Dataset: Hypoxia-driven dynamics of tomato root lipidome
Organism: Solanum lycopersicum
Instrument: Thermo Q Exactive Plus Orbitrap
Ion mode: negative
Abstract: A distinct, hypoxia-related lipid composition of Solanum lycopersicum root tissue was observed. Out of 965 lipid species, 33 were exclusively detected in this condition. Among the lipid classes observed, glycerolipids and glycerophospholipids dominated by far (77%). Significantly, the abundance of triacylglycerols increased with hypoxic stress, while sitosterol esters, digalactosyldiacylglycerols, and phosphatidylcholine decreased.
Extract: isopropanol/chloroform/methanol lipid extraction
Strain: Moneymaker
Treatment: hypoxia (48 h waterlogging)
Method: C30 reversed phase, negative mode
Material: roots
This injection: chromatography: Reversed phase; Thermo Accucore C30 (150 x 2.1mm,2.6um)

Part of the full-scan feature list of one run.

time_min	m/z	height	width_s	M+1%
26.47	218.8774	3.0e5	31	-
26.47	195.0243	2.7e5	8	-
26.47	261.9141	2.5e5	36	-
26.47	264.9344	2.2e5	8	-
26.47	183.8971	2.1e5	10	-
26.47	173.8681	1.8e5	8	-
26.47	241.8563	1.6e5	11	-
26.47	129.8780	1.5e5	8	-
26.47	251.8852	1.4e5	10	-
26.47	293.0492	1.2e5	8	-
26.47	243.8534	1.1e5	10	-
26.47	127.0363	1.0e5	8	-
26.47	167.8333	1.0e5	11	-
26.47	246.8523	9.5e4	10	-
26.47	397.8889	8.7e4	10	-
26.47	185.8942	7.8e4	8	-
26.47	139.9069	7.6e4	11	-
26.47	129.9745	6.8e4	13	-
26.47	332.8266	5.7e4	8	-
26.47	340.8593	5.7e4	16	-
26.47	146.8973	5.0e4	13	-
26.50	190.8876	3.5e5	28	-
26.50	163.8393	3.1e5	15	-
26.50	221.8783	3.1e5	31	-
26.50	187.8880	2.5e5	16	-
26.50	188.8869	2.4e5	31	-
26.50	184.8889	2.1e5	31	-
26.50	160.8916	1.8e5	49	-
26.50	159.8928	1.8e5	49	-
26.50	175.8652	1.2e5	8	-
26.50	164.8944	1.1e5	57	-
26.50	320.0599	1.0e5	10	-
26.50	131.8750	9.9e4	11	-
26.50	329.9016	9.6e4	8	-
26.50	158.9772	9.3e4	10	-
26.50	174.8281	8.1e4	11	-
26.50	125.8911	6.9e4	8	-
26.50	170.9433	6.8e4	11	-
26.53	239.0594	1.8e5	8	-
26.53	313.0787	1.4e5	7	-
26.53	165.0399	1.4e5	7	-
26.53	111.0074	7.1e4	36	-
26.53	223.0279	7.0e4	10	-
26.58	913.7140	3.8e5	7	61
26.61	901.7140	1.3e5	7	-
26.61	197.8072	7.7e4	18	-
26.61	195.8102	6.2e4	28	-
26.63	643.1787	7.2e4	21	-
26.66	210.8483	1.8e5	28	-
26.69	271.0160	2.9e5	23	-
26.74	239.0594	1.6e5	7	-
26.74	313.0785	9.4e4	8	-
26.74	165.0399	8.8e4	5	-
26.77	927.7297	3.0e5	10	67
26.77	112.9445	1.8e5	28	-
26.80	138.0184	3.4e5	36	-
26.82	113.0229	3.0e5	10	-
26.85	915.7294	3.5e5	6	60
26.88	113.0234	2.7e5	11	-
26.88	112.9800	2.1e5	29	-
26.88	597.1887	1.7e5	33	40
26.90	117.9350	3.2e5	34	-
26.99	927.7296	3.2e5	7	53
26.99	314.0971	9.0e4	15	-
27.01	219.8782	4.8e5	15	-
27.01	224.8798	3.4e5	15	-
27.01	241.8563	1.8e5	15	-
27.01	243.8533	1.1e5	13	-
27.01	246.8523	1.1e5	16	-
27.01	167.8333	9.9e4	10	-
27.01	251.8852	8.9e4	29	-
27.01	131.8750	6.2e4	8	-
27.01	192.8558	5.6e4	49	-
27.04	154.9726	3.9e5	11	-
27.04	170.8323	3.3e5	13	-
27.04	195.0243	3.2e5	11	-
27.04	165.8364	2.9e5	10	-
27.04	168.8353	2.2e5	11	-
27.04	264.9344	1.8e5	10	-
27.04	172.8290	1.7e5	13	-
27.04	192.8897	1.4e5	11	-
27.04	186.8873	1.4e5	16	-
27.04	189.8882	1.3e5	15	-
27.04	173.8682	1.3e5	10	-
27.04	320.0599	1.1e5	11	-
27.04	158.8921	1.1e5	15	-
27.04	129.8780	1.0e5	8	-
27.04	293.0492	9.9e4	10	-
27.04	144.0266	9.0e4	13	-
27.04	127.0363	8.9e4	8	-
27.04	175.8652	7.8e4	10	-
27.04	129.9745	6.3e4	11	-
27.09	239.0595	2.0e5	7	-
27.09	313.0787	1.3e5	7	-
27.09	165.0399	1.3e5	7	-
27.12	145.0495	4.3e5	55	-
27.18	915.7299	4.9e5	7	64
27.18	112.9444	1.5e5	8	-
27.20	112.9977	7.4e4	26	-
27.26	219.8781	5.0e5	10	-
27.26	220.8770	5.0e5	10	-
27.26	221.8783	2.9e5	10	-
27.26	218.8774	2.6e5	10	-
27.26	239.0595	1.8e5	6	-
27.26	313.0786	1.2e5	8	-
27.26	264.9344	1.2e5	10	-
27.26	192.8896	1.2e5	10	-
27.26	407.1688	1.2e5	18	23
27.26	243.8534	9.9e4	94	-
27.28	195.0243	2.9e5	8	-
27.28	154.9726	2.9e5	10	-
27.28	163.8393	2.5e5	11	-
27.28	144.0267	8.2e4	8	-
27.28	293.0492	7.7e4	8	-
27.37	929.7450	3.0e5	7	61
27.37	112.9805	1.9e5	52	-
27.39	112.9453	1.9e5	21	-
27.39	598.1910	7.6e4	21	-
27.42	271.0160	3.0e5	8	-
27.45	112.9461	1.5e5	10	-
27.47	106.1976	5.1e4	7	-
27.50	929.7453	3.4e5	8	63
27.50	264.9344	1.1e5	23	-
27.50	144.0266	8.5e4	26	-
27.53	239.0596	1.7e5	8	-
27.53	248.8493	1.5e5	59	-
27.53	313.0786	1.3e5	8	-
27.53	165.0399	9.3e4	7	-
27.53	112.9974	8.1e4	16	-
27.53	223.0279	7.2e4	7	-
27.53	174.8283	6.7e4	20	-
27.56	250.8470	7.9e4	57	-
27.72	195.0243	3.0e5	23	-
27.72	384.9354	1.2e5	18	-
27.77	112.9802	2.0e5	42	-
27.77	113.0240	1.3e5	16	-
27.88	112.9976	7.2e4	29	-
28.04	113.0230	2.8e5	49	-
28.04	319.8727	1.4e5	107	-
28.07	138.0184	3.6e5	52	-
28.07	112.9810	2.3e5	54	-
28.07	280.8984	2.0e5	86	-
28.07	313.2386	1.7e5	1171	-
28.10	983.7923	2.8e5	10	66
28.10	248.9467	7.9e4	21	-
28.29	228.9055	1.2e5	132	-
28.29	397.8890	7.4e4	37	-
28.34	145.0495	4.5e5	102	-
28.34	112.9446	2.0e5	16	-
28.34	997.8081	1.9e5	11	58
28.34	157.8999	5.9e4	120	-
28.37	112.9896	8.5e4	52	-
28.42	985.8082	2.7e5	8	67
28.45	112.9976	7.4e4	16	-
28.48	248.9727	6.3e4	13	-
28.53	286.0271	8.0e4	89	-
28.56	112.9801	2.2e5	65	-
28.58	293.0493	9.2e4	99	-
28.61	112.9453	1.9e5	21	-
28.61	248.9730	8.3e4	13	-
28.61	174.8283	5.9e4	8	-
28.64	294.9504	1.7e5	122	-
28.64	320.0600	9.9e4	115	-
28.64	248.9467	9.6e4	24	-
28.64	194.8776	6.9e4	130	-
28.64	193.8787	6.2e4	125	-
28.64	198.9660	5.8e4	68	-
28.67	999.8242	1.4e5	5	-
28.77	158.8922	8.8e4	101	-
28.80	113.0241	1.3e5	15	-
28.80	248.9728	7.5e4	28	-
28.80	477.1615	7.2e4	135	-
28.83	112.9977	8.7e4	19	-
28.83	396.8910	5.2e4	32	-
28.88	250.9646	1.3e5	94	-
28.88	234.9236	5.6e4	83	-
28.91	112.9801	2.2e5	29	-
28.91	112.9454	2.0e5	16	-
28.91	248.8339	6.7e4	32	-
28.91	285.0317	6.6e4	110	-
28.94	384.9354	4.8e5	102	-
28.94	355.0738	7.0e4	125	-
28.96	223.0455	1.2e5	1223	-
28.96	520.9100	7.6e4	70	-
28.99	249.0873	6.6e4	34	-
29.07	481.1620	1.4e5	159	-
29.07	196.8783	8.6e4	109	-
29.07	480.1637	6.3e4	79	-
29.13	264.9345	2.8e5	86	-
29.13	286.8654	2.2e5	358	-
29.13	170.9433	2.0e5	277	-
29.13	146.9648	1.8e5	83	-
29.13	144.0267	1.6e5	88	-
29.13	314.0972	1.1e5	117	-
29.13	129.9745	8.8e4	81	-
29.13	255.8762	8.7e4	133	-
29.13	127.0364	7.7e4	81	-
29.13	519.1726	7.1e4	15	-
29.13	190.8796	6.4e4	58	-
29.13	164.8881	6.0e4	135	-
29.13	172.9404	5.6e4	304	-
29.13	103.9751	5.2e4	71	-
29.15	138.0185	3.9e5	60	-
29.15	257.8190	1.4e5	100	-
29.15	258.8757	1.3e5	149	-
29.15	255.8222	1.3e5	68	-
29.15	224.9989	5.8e4	36	-
29.15	260.8778	5.2e4	131	-
29.18	287.8662	3.9e5	385	-
29.18	284.8671	3.4e5	411	-
29.18	252.8770	8.1e4	122	-
29.21	112.9977	7.5e4	32	-
29.26	292.8679	2.5e5	334	-
29.26	272.0195	7.1e4	73	-
29.26	257.8764	5.3e4	125	-
29.26	478.1632	5.0e4	133	-
29.29	112.9458	1.9e5	34	-
29.31	112.9803	2.0e5	58	-
29.31	479.1613	1.2e5	135	-
29.37	288.8649	3.9e5	387	-
29.40	138.0185	4.4e5	19	-
29.42	213.8466	1.1e5	138	-
29.53	259.8157	6.9e4	73	-
29.56	289.8663	2.6e5	335	-
29.56	467.4471	8.3e4	84	-
29.58	180.8550	6.1e4	97	-
29.72	453.4316	6.8e4	129	38
29.75	216.8480	1.0e5	175	-
29.75	179.8595	9.8e4	138	-
29.77	523.5097	5.3e4	50	-
29.80	182.8560	8.7e4	87	-
29.88	182.8607	9.9e4	159	-
29.88	211.8457	9.7e4	107	-
29.88	537.5254	5.1e4	73	-
29.94	174.8601	1.8e5	126	-
29.96	214.8510	3.1e5	186	-
29.96	211.8502	2.7e5	139	-
29.96	416.2276	2.5e5	207	-
29.96	112.9807	2.4e5	60	-
29.96	177.8592	1.7e5	157	-
29.96	139.0025	1.2e5	650	-
29.96	369.1939	6.6e4	113	-
29.96	187.1332	5.2e4	96	-
29.99	214.8460	2.8e5	188	-
29.99	311.1688	7.7e4	125	-
29.99	119.9457	7.5e4	202	-
29.99	369.2429	6.6e4	55	-
29.99	233.1656	6.3e4	181	-
30.04	208.8482	3.9e5	191	-
30.04	112.9450	2.1e5	23	-
30.04	360.1933	8.5e4	210	-
30.04	256.8750	8.2e4	133	-
30.04	386.2086	7.9e4	125	-
30.04	194.8531	6.0e4	181	-
30.07	193.8542	5.8e4	144	-
30.12	176.8583	1.2e5	180	-
30.12	227.0921	5.1e4	84	-
30.15	209.8493	5.2e5	206	-
30.15	180.8587	2.5e5	186	-
30.15	395.1662	1.4e5	129	-
30.15	212.8452	1.2e5	191	-
30.15	112.9977	8.5e4	41	-
30.15	247.1187	8.0e4	120	-
30.18	137.0232	2.2e5	655	-
30.18	178.8582	1.7e5	163	-
30.18	495.4786	6.2e4	83	-
30.21	113.0240	1.6e5	13	-
30.21	481.4627	7.4e4	99	-
30.21	509.4938	6.2e4	97	-
30.26	129.0180	2.6e5	1337	-
30.29	183.8338	1.6e5	147	-
30.29	112.9973	8.3e4	8	-
30.29	241.7577	5.6e4	110	-
30.31	206.8502	5.1e5	191	-
30.31	371.2243	4.1e5	442	-
30.31	162.0186	1.5e5	894	-
30.31	196.8539	8.7e4	188	-
30.31	163.1116	7.0e4	207	-
30.31	439.4158	6.4e4	123	-
30.31	193.0863	5.4e4	261	-
30.31	425.4002	5.4e4	100	-
30.31	397.3688	4.9e4	55	-
30.34	112.9446	2.0e5	13	-
30.37	137.0344	7.7e4	359	-
30.39	112.9975	7.9e4	10	-
30.39	417.2298	5.1e4	100	-
30.42	196.8107	1.2e5	104	-
30.45	422.1856	7.4e4	94	-
30.50	181.8367	4.5e5	147	-
30.50	179.8396	4.4e5	152	-
30.50	145.0495	4.3e5	121	-
30.50	162.8381	2.0e5	131	-
30.50	397.1632	9.7e4	102	-
30.50	327.2542	5.6e4	201	-
30.50	183.1019	5.3e4	278	-
30.50	203.7985	5.1e4	94	-
30.53	299.9191	4.7e5	530	13
30.53	233.1027	6.6e4	497	-
30.53	190.8551	5.5e4	274	-
30.53	163.0391	5.0e4	82	-
30.58	112.9809	2.0e5	31	-
30.58	112.9976	8.7e4	8	-
30.58	459.2909	7.2e4	172	-
30.58	169.0497	7.1e4	327	-
30.61	200.8048	7.1e4	99	-
30.64	339.1999	5.4e4	160	-
30.66	220.8138	2.7e5	144	-
30.66	115.0022	6.1e4	387	-
30.69	218.8168	2.7e5	149	-
30.69	295.1817	9.0e4	185	-
30.69	242.0821	8.3e4	591	-
30.69	158.8921	7.3e4	23	-
30.72	165.0184	1.1e5	335	-
30.74	193.8149	2.7e5	118	-
30.74	124.9900	1.4e5	609	-
30.74	112.9976	7.2e4	13	-
30.74	259.8538	5.8e4	112	-
30.74	210.0767	5.3e4	157	-
30.77	112.9458	2.2e5	15	-
30.77	341.2401	1.6e5	343	-
30.77	164.8351	6.1e4	79	-
30.77	165.0547	6.0e4	24	-
30.77	239.7602	5.1e4	57	-
30.77	227.1286	5.0e4	134	-
30.83	160.8409	2.0e5	126	-
30.83	361.1868	1.1e5	504	-
30.83	201.0762	9.8e4	924	-
30.85	138.0184	4.4e5	21	-
30.88	112.9800	2.8e5	39	-
30.88	222.0438	5.9e4	146	-
30.91	359.1897	3.2e5	572	-
30.91	367.9066	1.7e5	231	-
30.91	271.8319	5.9e4	121	-
30.93	384.2627	3.1e5	360	18
30.93	112.9975	8.3e4	6	-
30.93	257.8567	7.8e4	113	-
30.96	277.8213	2.2e5	116	-
30.96	112.9445	2.2e5	11	-
30.96	151.0390	6.9e4	356	-
30.96	158.8917	6.8e4	11	-
30.99	222.8108	9.8e4	95	-
31.04	127.0388	1.2e5	769	-
31.07	113.0241	1.3e5	13	-
31.10	369.2430	5.4e4	19	-
31.10	311.2230	5.1e4	429	-
31.12	177.0396	6.8e4	381	-
31.15	121.0282	3.7e5	452	-
31.15	128.0340	8.8e4	1049	-
31.15	173.1174	7.5e4	831	-
31.15	158.8920	7.3e4	23	-
31.18	113.0230	3.3e5	34	-
31.20	309.2074	8.2e4	236	-
31.31	427.2853	6.5e4	73	-
31.34	211.8456	5.1e4	15	-
31.36	112.9802	2.5e5	37	-
31.45	112.9806	2.7e5	34	-
31.45	242.1760	5.0e4	379	-
31.47	112.9807	2.4e5	11	-
31.47	112.9461	2.1e5	15	-
31.47	325.1845	7.0e4	160	-
31.47	372.2269	6.9e4	228	-
31.53	139.0025	1.3e5	428	-
31.58	125.0230	9.8e4	274	-
31.69	113.0239	2.2e5	11	-
31.72	112.9976	1.3e5	28	-
31.74	232.9863	2.2e5	455	-
31.77	112.9918	5.7e4	28	-
31.80	113.0227	3.2e5	16	-
31.80	112.9800	2.8e5	49	-
31.80	211.8457	6.1e4	23	-
31.85	112.9974	9.3e4	16	-
31.88	100.9322	4.7e5	60	-
31.88	112.9449	2.5e5	29	-
31.88	368.9616	1.0e5	112	-
31.88	193.0347	7.6e4	53	-
31.88	527.4666	6.5e4	214	-
31.90	138.0185	4.7e5	57	12
31.93	158.8920	7.2e4	11	-
31.96	113.0230	3.4e5	6	-
32.04	134.0460	9.9e4	638	-
32.04	112.9975	7.5e4	23	-
32.04	166.0500	6.6e4	283	-
32.07	113.0235	3.3e5	11	-
32.07	190.9998	5.3e4	196	-
32.09	158.8920	8.5e4	13	-
32.12	211.8457	5.6e4	15	-
32.15	195.0849	5.0e4	392	-
32.23	239.0670	1.1e5	624	-
32.25	207.1384	3.2e5	645	-
32.28	112.9976	9.3e4	21	-
32.31	117.0543	1.1e5	1055	-
32.36	261.1344	1.0e5	884	-
32.39	500.2014	9.5e4	405	-
32.39	405.1950	5.1e4	34	-
32.42	158.8920	9.0e4	11	-
32.58	158.8921	1.0e5	13	-
32.61	407.1687	2.4e5	478	-
32.61	112.9976	1.0e5	11	-
32.61	112.9722	5.0e4	15	-
32.63	353.2123	2.8e5	643	33
